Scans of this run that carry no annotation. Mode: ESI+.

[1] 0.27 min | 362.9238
Very strong [above 70% of base peak]: 226.953
Strong [30-70%]: 316.872, 266.893, 216.917, 294.938, 238.895, 225.917
Medium [10-30%]: 251.094, 296.992, 343.252, 329.360, 291.225, 318.920, 327.069, 220.884, 318.958, 228.905, 232.082, 318.989, 226.980, 293.004, 296.958, 302.883, 248.944, 296.887, 348.276, 198.885, 202.932, 265.939, 271.964, 316.909, 329.082, 334.900, 218.866, 252.897, 262.914

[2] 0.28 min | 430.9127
Very strong [above 70% of base peak]: 226.951
Medium [10-30%]: 294.878, 266.894
Weak [below 10%]: 296.969, 324.891, 294.933, 226.988, 374.901, 204.916, 216.921, 262.887, 372.971, 397.174, 228.970, 267.927, 279.913, 427.868, 245.932, 257.180, 300.888, 376.868, 395.375

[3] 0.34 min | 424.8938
Very strong [above 70% of base peak]: 220.933, 239.151
Strong [30-70%]: 288.919
Medium [10-30%]: 218.922, 305.934, 357.150, 288.936, 226.952, 359.940, 287.860, 294.870, 207.153, 263.933, 329.924, 214.919, 286.891, 381.871, 298.990, 307.982, 222.916, 263.014, 275.891, 342.938, 398.859
Weak [below 10%]: 273.182, 402.856, 288.961, 306.062, 377.915, 384.235, 200.948, 205.015, 206.964, 324.323, 391.447, 206.926

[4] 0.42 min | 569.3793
Very strong [above 70% of base peak]: 569.385
Strong [30-70%]: 226.948, 371.227, 288.927
Medium [10-30%]: 270.956, 388.924, 501.870, 294.938, 284.958, 254.971, 475.907, 296.931, 281.929, 504.855, 242.926, 368.876, 326.126, 455.831, 458.868, 489.803, 268.886, 454.837, 270.980, 553.431, 362.927
Weak [below 10%]: 430.842, 194.926, 214.943, 390.939, 399.797, 290.927, 356.848, 363.854, 390.206, 286.922, 336.802

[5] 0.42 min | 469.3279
Very strong [above 70% of base peak]: 469.332, 283.172
Strong [30-70%]: 226.956
Medium [10-30%]: 220.939, 294.888, 380.881, 194.939, 283.224, 289.919, 402.942, 262.928, 268.967, 204.917, 232.910, 334.944, 284.188, 211.214, 288.928, 324.025
Weak [below 10%]: 302.894, 355.083, 380.780, 387.076, 387.875, 402.042, 419.879, 221.143, 242.130, 256.074, 353.901, 304.847, 327.914, 350.342, 253.150, 283.198, 284.924

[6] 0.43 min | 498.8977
Very strong [above 70% of base peak]: 226.953
Medium [10-30%]: 226.974, 362.919, 283.178, 362.859, 294.932
Weak [below 10%]: 317.948, 294.948, 226.930, 430.831, 361.009, 272.949, 328.985, 221.143, 408.897, 200.969, 429.900, 324.888, 386.799, 244.898, 421.232, 266.901, 306.871, 430.885, 226.901, 333.071, 359.835, 404.976, 431.114, 210.923, 225.069, 338.961, 234.900, 244.932, 300.894, 304.970

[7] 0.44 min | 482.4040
Very strong [above 70% of base peak]: 283.180
Medium [10-30%]: 216.926, 365.870, 322.876, 221.133, 464.864, 226.950, 277.905, 354.916, 220.939, 430.259, 426.799, 313.159
Weak [below 10%]: 278.940, 230.143, 397.012, 232.882, 262.932, 272.922, 288.938, 350.910, 455.922, 204.919, 278.976, 288.870, 366.944, 431.959, 327.047, 437.942, 302.162, 368.840, 420.896, 422.940, 248.913, 254.897, 393.858

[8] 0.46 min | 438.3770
Very strong [above 70% of base peak]: 239.147
Medium [10-30%]: 232.904, 240.152, 300.896, 226.951, 304.894, 371.159, 322.916
Weak [below 10%]: 301.215, 202.890, 261.848, 371.220, 211.020, 242.957, 271.258, 283.110, 233.132, 266.886, 300.994, 312.861, 378.856, 410.825, 220.989, 304.997, 254.895, 262.937, 306.933, 322.886, 346.867, 365.107, 400.947, 244.939, 276.914, 278.902, 281.179, 340.962

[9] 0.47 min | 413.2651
Very strong [above 70% of base peak]: 413.268
Strong [30-70%]: 278.898
Medium [10-30%]: 365.898, 365.876, 204.884, 347.938, 206.145, 262.934, 219.170, 227.074, 305.176, 238.875, 293.885, 364.201, 290.924, 349.861, 356.981, 220.939, 281.909, 343.298, 369.284, 302.151, 206.907, 229.048, 246.989, 276.965, 294.880, 336.154, 368.937, 382.156, 220.950, 224.945, 226.952, 275.886, 284.847, 284.984

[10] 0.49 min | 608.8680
Very strong [above 70% of base peak]: 226.951
Strong [30-70%]: 198.955, 200.952, 336.914, 336.938, 310.282
Medium [10-30%]: 294.924, 226.966, 404.910, 246.955, 288.923, 216.919, 340.940, 474.841, 428.934, 255.222, 306.892, 591.788, 313.907, 262.927, 338.935, 360.867, 515.119, 536.201, 236.944, 267.927, 333.862, 576.850, 382.174, 419.926, 456.867, 526.905, 548.331, 336.988, 396.923, 407.141

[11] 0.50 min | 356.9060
Very strong [above 70% of base peak]: 220.936
Medium [10-30%]: 338.340, 288.936, 254.984, 240.235, 288.913
Weak [below 10%]: 222.882, 313.896, 241.977, 265.986, 310.872, 197.196, 238.958, 220.968, 250.912, 283.157, 298.231, 319.177, 321.309, 322.828, 328.949, 336.979, 216.065, 244.920, 347.874, 219.063, 270.963, 298.982, 354.273, 238.941, 342.184, 204.923, 234.026, 240.983, 303.309, 327.123

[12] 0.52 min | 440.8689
Very strong [above 70% of base peak]: 239.149
Strong [30-70%]: 240.155, 304.958, 304.953
Medium [10-30%]: 226.948, 220.940, 234.912, 377.915, 289.925, 241.183, 238.927, 214.921, 324.837, 197.024, 286.010, 313.219, 213.914, 276.884, 202.977, 343.948, 404.378
Weak [below 10%]: 254.980, 324.898, 374.945, 379.727, 385.365, 238.899, 240.962, 262.937, 263.926, 324.819, 344.885, 418.791, 210.905, 229.148, 279.890
